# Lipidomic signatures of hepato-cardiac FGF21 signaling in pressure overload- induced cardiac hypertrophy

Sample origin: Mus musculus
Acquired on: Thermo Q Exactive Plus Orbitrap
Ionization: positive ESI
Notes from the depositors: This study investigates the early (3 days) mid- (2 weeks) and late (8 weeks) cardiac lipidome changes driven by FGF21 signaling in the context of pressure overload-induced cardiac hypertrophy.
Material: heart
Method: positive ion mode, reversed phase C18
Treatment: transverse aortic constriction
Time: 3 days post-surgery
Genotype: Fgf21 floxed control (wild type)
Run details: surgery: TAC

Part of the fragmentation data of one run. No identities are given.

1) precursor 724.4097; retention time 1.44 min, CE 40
88.113 / 9999

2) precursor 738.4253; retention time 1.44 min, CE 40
102.128 / 9999,
85.102 / 697,
60.082 / 659

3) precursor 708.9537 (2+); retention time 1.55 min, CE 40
1165.727 / 216,
1033.289 / 204,
708.953 / 9999,
668.415 / 497,
667.914 / 1284,
485.283 / 293,
367.259 / 366,
324.217 / 239,
285.181 / 776,
284.185 / 395,
245.150 / 241,
228.122 / 325,
202.107 / 3916,
197.139 / 174,
170.747 / 200,
166.159 / 254,
145.049 / 1594,
128.849 / 172,
126.055 / 206,
123.117 / 1372,
102.091 / 300,
99.044 / 392

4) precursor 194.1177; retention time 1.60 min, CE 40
194.117 / 9999,
176.106 / 415,
149.060 / 358,
148.112 / 348,
135.044 / 7968,
134.097 / 266,
107.049 / 1184,
105.070 / 259,
91.055 / 229,
58.066 / 2289

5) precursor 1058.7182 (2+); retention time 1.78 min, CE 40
2014.304 / 1020,
2013.325 / 2068,
1593.072 / 565,
1490.967 / 298,
1489.977 / 685,
1069.697 / 282,
1058.715 / 9999,
797.534 / 336,
797.032 / 719,
538.385 / 430,
524.369 / 810,
508.325 / 333,
506.358 / 643,
386.062 / 250,
348.045 / 329,
322.030 / 254,
306.982 / 349,
288.971 / 305,
262.956 / 643,
198.089 / 463,
184.073 / 3296,
182.989 / 370

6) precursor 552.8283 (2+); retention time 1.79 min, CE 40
582.289 / 409,
581.289 / 2527,
580.288 / 1059,
552.831 / 523,
543.826 / 559,
526.260 / 410,
525.374 / 456,
525.261 / 1628,
524.367 / 2362,
506.359 / 3061,
259.000 / 663,
240.099 / 386,
217.938 / 1119,
216.940 / 678,
185.077 / 398,
184.073 / 8022,
163.015 / 545,
125.000 / 1942,
105.110 / 474,
104.107 / 9999,
102.092 / 1064,
86.097 / 4912

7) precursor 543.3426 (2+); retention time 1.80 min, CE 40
982.566 / 436,
543.343 / 4284,
513.807 / 793,
506.358 / 546,
440.452 / 227,
417.703 / 210,
240.101 / 251,
216.977 / 226,
210.967 / 235,
198.968 / 1050,
184.074 / 361,
180.956 / 501,
172.952 / 344,
163.016 / 205,
162.208 / 203,
154.941 / 287,
136.931 / 339,
136.921 / 204,
125.000 / 306,
105.111 / 237,
104.107 / 9999,
86.097 / 1836

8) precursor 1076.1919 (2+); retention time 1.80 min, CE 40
1630.014 / 666,
1629.007 / 3796,
1628.013 / 3078,
1569.931 / 740,
1568.936 / 964,
1525.919 / 502,
1352.086 / 431,
1105.658 / 1299,
1104.648 / 1698,
1076.186 / 1739,
581.290 / 558,
525.373 / 1921,
525.261 / 1031,
524.370 / 7172,
507.363 / 695,
506.358 / 1568,
341.305 / 416,
323.920 / 413,
297.903 / 553,
259.001 / 708,
217.938 / 902,
184.073 / 9999

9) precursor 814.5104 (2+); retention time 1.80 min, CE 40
1105.657 / 729,
1104.648 / 2160,
845.527 / 519,
684.391 / 641,
581.291 / 970,
525.373 / 1406,
525.263 / 884,
524.369 / 7416,
506.361 / 1570,
367.406 / 431,
259.001 / 480,
217.938 / 719,
184.073 / 9999,
125.000 / 2531

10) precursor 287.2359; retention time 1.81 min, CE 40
287.236 / 9999,
225.161 / 268,
121.101 / 855,
109.101 / 1070,
97.065 / 408,
95.085 / 385

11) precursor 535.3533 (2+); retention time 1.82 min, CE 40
535.357 / 2209,
506.360 / 1929,
490.303 / 1272,
471.992 / 994,
387.793 / 1041,
360.314 / 1043,
331.391 / 879,
197.667 / 908,
182.990 / 1278,
178.683 / 859,
165.612 / 835,
163.016 / 1152,
146.306 / 945,
104.107 / 9999,
96.925 / 1016,
86.097 / 4218,
85.924 / 831

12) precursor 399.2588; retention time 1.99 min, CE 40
399.258 / 4035,
355.763 / 274,
333.245 / 298,
287.685 / 280,
199.073 / 731,
161.029 / 9999,
151.045 / 454,
143.019 / 291,
133.034 / 3950,
131.019 / 422,
115.024 / 328,
103.024 / 943,
85.014 / 245,
82.978 / 237,
57.071 / 801,
55.055 / 412

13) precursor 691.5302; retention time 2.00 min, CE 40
691.529 / 9999,
683.410 / 186,
591.285 / 178,
453.292 / 170,
383.341 / 180,
379.262 / 230,
360.338 / 156,
324.952 / 152,
228.199 / 148,
180.788 / 144

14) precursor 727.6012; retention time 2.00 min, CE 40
185.077 / 210,
184.073 / 917,
125.000 / 226,
60.081 / 263,
59.061 / 9999

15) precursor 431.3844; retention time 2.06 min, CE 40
362.281 / 5761,
173.133 / 4968,
163.180 / 4609,
147.131 / 5356,
88.113 / 9999,
78.979 / 4482,
67.055 / 4968,
60.082 / 4531

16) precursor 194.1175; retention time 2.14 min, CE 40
194.117 / 9999,
176.107 / 631,
149.059 / 382,
148.112 / 333,
135.044 / 8324,
134.097 / 254,
133.065 / 312,
107.049 / 1765,
91.055 / 309,
58.066 / 2284

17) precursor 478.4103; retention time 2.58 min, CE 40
125.595 / 1575,
102.128 / 1926,
88.113 / 9999,
73.480 / 1467,
70.752 / 1435,
60.082 / 1805

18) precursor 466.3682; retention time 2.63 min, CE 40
466.366 / 3371,
384.289 / 5912,
384.238 / 285,
327.232 / 704,
255.210 / 429,
185.132 / 1412,
173.132 / 9999,
159.117 / 253,
143.085 / 357,
131.085 / 2027,
102.092 / 361

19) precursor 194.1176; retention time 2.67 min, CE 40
194.117 / 9999,
179.902 / 250,
176.106 / 392,
152.070 / 301,
149.059 / 298,
148.112 / 393,
135.044 / 8832,
107.049 / 1377,
65.014 / 260,
58.066 / 2539

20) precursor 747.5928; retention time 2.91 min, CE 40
747.590 / 9999,
481.335 / 190,
407.292 / 264,
304.078 / 122,
101.041 / 223,
81.047 / 138

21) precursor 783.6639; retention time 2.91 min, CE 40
184.073 / 238,
59.061 / 9999

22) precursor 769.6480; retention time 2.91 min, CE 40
376.859 / 9696,
335.248 / 8744,
285.736 / 7724,
272.945 / 9999

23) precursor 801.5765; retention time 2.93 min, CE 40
681.531 / 424,
663.524 / 412,
443.266 / 5126,
415.273 / 956,
397.261 / 1133,
383.277 / 206,
364.251 / 412,
359.246 / 2228,
341.235 / 9999,
323.224 / 4306,
149.011 / 374,
131.002 / 287,
98.976 / 222,
71.952 / 453,
68.943 / 272,
56.966 / 1706

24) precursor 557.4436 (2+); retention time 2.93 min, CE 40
415.272 / 436,
378.789 / 2024,
378.288 / 9999,
359.245 / 668,
342.239 / 208,
341.235 / 2381,
323.224 / 1114,
245.158 / 533,
223.049 / 964,
149.012 / 1317,
131.001 / 1236,
112.028 / 1970,
109.101 / 210,
95.086 / 478,
85.102 / 329,
81.070 / 278

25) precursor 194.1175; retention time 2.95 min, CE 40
194.117 / 9999,
176.106 / 394,
149.059 / 424,
148.111 / 239,
135.044 / 9960,
133.065 / 251,
107.049 / 1462,
105.070 / 213,
91.054 / 233,
58.066 / 2666

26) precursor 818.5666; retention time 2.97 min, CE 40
503.426 / 550,
501.283 / 595,
478.262 / 649,
468.953 / 602,
460.257 / 9086,
397.262 / 830,
359.245 / 2863,
350.809 / 608,
341.235 / 9999,
323.224 / 4860,
190.815 / 526,
184.073 / 1725,
131.001 / 1019,
92.112 / 577,
86.097 / 510

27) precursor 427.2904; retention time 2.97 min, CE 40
427.288 / 4448,
161.029 / 9999,
151.046 / 422,
143.018 / 461,
133.034 / 4462,
131.018 / 527,
115.024 / 663,
105.004 / 364,
103.025 / 707,
86.994 / 396,
85.029 / 494

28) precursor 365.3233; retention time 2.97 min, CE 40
365.323 / 9999,
342.240 / 701,
287.084 / 589,
99.063 / 1582

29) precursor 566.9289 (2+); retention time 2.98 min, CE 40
793.325 / 9174,
551.005 / 9545,
485.197 / 9999,
438.749 / 7929,
209.679 / 8168,
199.493 / 7382,
158.225 / 7861,
134.507 / 7738,
123.117 / 7997,
104.108 / 8373,
102.128 / 8310,
86.498 / 7470,
83.085 / 8173,
82.805 / 6987

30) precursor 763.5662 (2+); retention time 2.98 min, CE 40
1284.681 / 1299,
1189.665 / 1043,
871.635 / 892,
763.565 / 9999,
633.502 / 2411,
403.601 / 981,
388.851 / 990,
301.997 / 815,
299.292 / 956,
222.958 / 1086,
211.091 / 878,
165.938 / 997,
151.239 / 766,
144.478 / 758

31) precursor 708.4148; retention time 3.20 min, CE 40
88.113 / 9999

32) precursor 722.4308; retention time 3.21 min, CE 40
102.128 / 9999,
85.102 / 442,
60.082 / 718

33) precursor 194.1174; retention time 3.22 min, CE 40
194.117 / 9999,
176.889 / 272,
176.107 / 495,
152.069 / 381,
149.060 / 490,
148.111 / 721,
135.044 / 8295,
133.065 / 437,
107.049 / 1535,
89.932 / 302,
74.092 / 275,
58.066 / 2065

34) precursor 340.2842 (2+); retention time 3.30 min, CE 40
540.424 / 262,
397.305 / 658,
380.278 / 255,
340.284 / 9999,
284.266 / 410,
283.262 / 3750,
258.169 / 2815,
212.164 / 737,
140.143 / 921,
124.120 / 182,
123.117 / 3005,
102.092 / 1987,
95.086 / 647,
84.081 / 1233,
81.070 / 2541,
79.055 / 228,
71.086 / 247,
69.070 / 217,
67.055 / 350,
62.061 / 528,
58.066 / 6699,
57.071 / 789

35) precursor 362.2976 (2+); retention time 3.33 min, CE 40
540.424 / 796,
441.332 / 334,
362.297 / 9799,
340.320 / 2593,
302.195 / 1379,
284.265 / 302,
283.262 / 3296,
234.178 / 332,
128.107 / 466,
123.117 / 3327,
120.089 / 202,
103.095 / 251,
102.092 / 9999,
95.086 / 506,
84.081 / 1553,
81.070 / 2568,
67.055 / 418,
62.061 / 1164,
58.066 / 534,
57.071 / 592

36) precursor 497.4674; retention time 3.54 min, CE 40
88.113 / 9999

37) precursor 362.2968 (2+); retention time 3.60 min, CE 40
583.463 / 919,
362.297 / 9999,
340.320 / 3198,
334.265 / 755,
312.755 / 1008,
312.253 / 3603,
283.263 / 4028,
202.107 / 2536,
145.050 / 1236,
140.143 / 1074,
123.117 / 2170,
120.089 / 1042,
119.085 / 1114,
102.092 / 2551,
91.055 / 1433,
88.113 / 748,
85.065 / 1289,
84.081 / 1300,
81.071 / 2385,
67.055 / 756,
58.066 / 1913,
57.071 / 1627

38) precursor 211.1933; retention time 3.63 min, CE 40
97.065 / 232,
88.113 / 9999,
83.086 / 214,
81.070 / 291

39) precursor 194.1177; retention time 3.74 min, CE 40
194.117 / 9999,
176.106 / 336,
152.071 / 441,
149.059 / 535,
148.112 / 511,
135.044 / 8017,
134.096 / 424,
107.050 / 1749,
105.868 / 296,
80.946 / 294,
58.066 / 2015

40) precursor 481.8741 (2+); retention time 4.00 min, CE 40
541.348 / 941,
481.872 / 9999,
353.752 / 213,
341.324 / 296,
341.242 / 424,
340.320 / 2697,
284.265 / 204,
283.262 / 2949,
283.174 / 234,
258.170 / 429,
202.107 / 2724,
145.049 / 1300,
140.143 / 1422,
128.107 / 204,
123.117 / 2402,
102.092 / 2680,
95.086 / 575,
89.060 / 217,
84.081 / 2142,
81.070 / 2519,
79.055 / 230,
67.055 / 355

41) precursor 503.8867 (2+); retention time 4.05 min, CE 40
823.601 / 745,
585.373 / 656,
503.886 / 9999,
341.324 / 201,
340.320 / 2722,
284.184 / 254,
283.263 / 2489,
202.107 / 1355,
145.049 / 737,
128.107 / 415,
123.117 / 2033,
102.128 / 244,
102.092 / 9779,
95.086 / 525,
89.060 / 225,
88.113 / 493,
84.081 / 2199,
81.070 / 2084

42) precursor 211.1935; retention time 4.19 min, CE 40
168.050 / 213,
151.111 / 418,
147.116 / 235,
102.128 / 206,
88.113 / 9999

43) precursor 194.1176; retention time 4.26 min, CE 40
194.117 / 9999,
176.106 / 465,
148.112 / 464,
135.044 / 8027,
134.096 / 482,
107.049 / 1271,
97.877 / 305,
58.066 / 1568

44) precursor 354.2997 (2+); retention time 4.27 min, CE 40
656.073 / 363,
568.458 / 393,
397.303 / 624,
368.351 / 1854,
354.299 / 9999,
311.294 / 3230,
258.169 / 2418,
212.163 / 713,
140.143 / 701,
123.117 / 2536,
103.076 / 5917,
102.092 / 1117,
95.086 / 454,
88.113 / 519,
87.044 / 732,
84.081 / 1272,
81.070 / 2027,
62.061 / 370,
59.050 / 1836,
58.066 / 6591,
57.071 / 799,
55.055 / 398

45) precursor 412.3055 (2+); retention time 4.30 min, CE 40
540.424 / 1061,
412.305 / 9999,
402.211 / 783,
340.320 / 2944,
283.262 / 3662,
231.487 / 421,
202.107 / 5790,
162.076 / 426,
146.554 / 551,
145.049 / 2988,
134.741 / 386,
123.117 / 3418,
102.128 / 649,
102.092 / 2291,
101.024 / 693,
99.044 / 944,
95.086 / 848,
88.112 / 1620,
84.081 / 1892,
81.071 / 2910,
80.787 / 395,
58.066 / 533

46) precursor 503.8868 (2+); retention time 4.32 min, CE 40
585.375 / 704,
503.885 / 9999,
453.842 / 817,
340.320 / 2247,
285.179 / 370,
284.266 / 199,
284.185 / 729,
283.262 / 2561,
245.149 / 215,
202.107 / 1922,
184.170 / 854,
166.159 / 217,
145.049 / 1004,
128.107 / 214,
123.117 / 2023,
102.092 / 2447,
99.044 / 249,
95.086 / 364,
88.112 / 218,
85.065 / 382,
84.081 / 2445,
81.070 / 1774

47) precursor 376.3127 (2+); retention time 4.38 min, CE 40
568.458 / 620,
376.313 / 9848,
369.356 / 289,
368.351 / 2378,
312.298 / 290,
311.294 / 2905,
302.195 / 1297,
128.107 / 474,
123.117 / 3278,
103.095 / 248,
102.092 / 9999,
95.086 / 573,
88.112 / 332,
84.081 / 1699,
81.070 / 2373,
71.086 / 251,
69.071 / 288,
67.055 / 486,
62.061 / 953,
60.082 / 449,
58.066 / 482,
57.071 / 641

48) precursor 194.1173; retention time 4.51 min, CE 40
194.117 / 9999,
176.106 / 459,
149.060 / 643,
148.112 / 510,
135.044 / 8959,
133.065 / 331,
107.050 / 1478,
58.066 / 2247

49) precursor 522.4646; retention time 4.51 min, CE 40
98.985 / 204,
88.113 / 9999

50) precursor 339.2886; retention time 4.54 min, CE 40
339.288 / 9999,
278.134 / 366,
149.132 / 382,
135.117 / 594,
123.117 / 488,
121.101 / 870,
109.929 / 374,
109.101 / 1269,
107.086 / 545,
97.102 / 1055,
97.065 / 391,
95.086 / 1705,
93.070 / 604,
83.086 / 1806,
81.071 / 2719,
79.055 / 1055,
71.086 / 461,
69.071 / 3781,
67.055 / 1433,
57.071 / 1075,
57.034 / 1067,
55.055 / 2444

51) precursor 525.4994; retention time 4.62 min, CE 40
88.113 / 9999

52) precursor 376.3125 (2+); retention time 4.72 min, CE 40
376.313 / 9999,
368.351 / 2949,
326.770 / 881,
326.269 / 4902,
311.293 / 4931,
306.253 / 598,
302.195 / 937,
202.107 / 2920,
145.049 / 1593,
140.143 / 1042,
123.117 / 2280,
102.092 / 2983,
96.588 / 582,
95.086 / 671,
85.065 / 1504,
84.081 / 2055,
81.070 / 2668,
67.055 / 910,
62.061 / 648,
60.082 / 774,
58.066 / 1423,
57.071 / 2284

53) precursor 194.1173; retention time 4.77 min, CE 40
194.117 / 9999,
176.106 / 831,
152.071 / 387,
149.059 / 550,
148.111 / 305,
135.044 / 9047,
134.096 / 340,
116.971 / 274,
107.050 / 1501,
105.070 / 289,
58.066 / 2146

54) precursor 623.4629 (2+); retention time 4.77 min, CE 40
495.344 / 3163,
340.320 / 4523,
313.274 / 1749,
312.714 / 2363,
284.186 / 1860,
283.261 / 6542,
239.236 / 1847,
202.107 / 8174,
157.101 / 1502,
145.050 / 6703,
140.143 / 4590,
133.101 / 1685,
131.085 / 3862,
123.117 / 8992,
119.086 / 2056,
117.070 / 2446,
109.101 / 1496,
105.070 / 3028,
102.092 / 7989,
95.086 / 6317,
93.070 / 4188,
91.055 / 9999

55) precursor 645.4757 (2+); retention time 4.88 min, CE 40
1238.473 / 172,
1137.195 / 168,
1106.771 / 522,
868.549 / 319,
645.476 / 9999,
494.883 / 165,
341.324 / 245,
340.321 / 1878,
285.181 / 380,
284.266 / 222,
284.185 / 419,
283.263 / 1789,
228.122 / 163,
202.107 / 1003,
166.160 / 193,
145.049 / 543,
128.107 / 217,
123.117 / 1317,
105.070 / 235,
102.092 / 6000,
95.086 / 225,
91.055 / 308

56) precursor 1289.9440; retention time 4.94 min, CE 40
1289.943 / 9999,
1106.783 / 116,
988.752 / 122,
906.679 / 182,
750.532 / 147,
705.585 / 182,
668.454 / 146,
623.505 / 181,
467.351 / 147,
385.272 / 205,
340.320 / 1384,
324.219 / 120,
285.181 / 137,
283.262 / 1388,
202.107 / 754,
166.159 / 117,
145.049 / 413,
128.107 / 314,
123.117 / 720,
102.092 / 3667,
99.045 / 135,
95.086 / 133

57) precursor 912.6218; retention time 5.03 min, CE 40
854.562 / 876,
827.533 / 532,
768.455 / 265,
184.073 / 9999,
125.000 / 1954,
104.107 / 229,
98.984 / 369,
86.097 / 3147,
71.074 / 489

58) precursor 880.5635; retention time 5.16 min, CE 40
184.073 / 9999,
125.000 / 2219,
104.107 / 208,
98.984 / 458,
86.097 / 3044,
71.074 / 412

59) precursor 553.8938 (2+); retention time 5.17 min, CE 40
823.597 / 1218,
704.826 / 428,
685.392 / 973,
553.894 / 9999,
341.325 / 489,
340.321 / 3908,
284.269 / 431,
284.186 / 464,
283.263 / 3574,
202.107 / 8842,
192.860 / 309,
145.049 / 6484,
142.808 / 318,
125.529 / 350,
123.117 / 3166,
102.092 / 4287,
101.024 / 701,
99.045 / 1472,
95.086 / 956,
88.112 / 372,
84.081 / 3952,
81.070 / 2607

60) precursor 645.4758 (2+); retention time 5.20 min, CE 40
868.548 / 851,
645.475 / 9999,
495.382 / 651,
494.879 / 459,
341.323 / 1006,
340.320 / 3598,
324.215 / 500,
285.180 / 980,
284.265 / 833,
284.184 / 1078,
283.262 / 3711,
245.150 / 437,
228.123 / 467,
202.107 / 3267,
184.169 / 1933,
166.159 / 387,
145.049 / 1502,
128.107 / 406,
123.117 / 2879,
110.096 / 377,
102.092 / 4099,
95.086 / 540

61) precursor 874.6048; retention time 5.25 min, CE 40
841.918 / 497,
830.559 / 677,
214.148 / 413,
185.076 / 523,
184.073 / 9999,
125.000 / 1774,
124.126 / 381,
104.107 / 408,
98.985 / 690,
86.097 / 3691,
71.074 / 420

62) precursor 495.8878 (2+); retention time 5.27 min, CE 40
988.093 / 205,
851.632 / 280,
541.347 / 1025,
495.888 / 9999,
368.351 / 2158,
367.307 / 254,
341.240 / 338,
311.293 / 2151,
284.185 / 262,
283.173 / 260,
258.170 / 374,
202.107 / 2303,
184.072 / 235,
171.126 / 191,
145.049 / 1000,
140.143 / 1269,
123.117 / 1922,
102.092 / 2284,
99.044 / 252,
95.086 / 403,
84.081 / 1700,
81.070 / 1958

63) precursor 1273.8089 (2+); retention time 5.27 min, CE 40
2046.299 / 717,
1999.266 / 1663,
1998.262 / 1467,
1135.192 / 695,
1134.689 / 2733,
1134.185 / 2160,
1110.686 / 1047,
1110.185 / 845,
1071.555 / 1185,
951.561 / 666,
951.059 / 1417,
859.528 / 928,
831.576 / 792,
830.559 / 1233,
647.503 / 915,
551.330 / 2627,
550.328 / 7244,
503.333 / 1205,
502.329 / 3729,
323.918 / 683,
198.088 / 1059,
184.073 / 9999
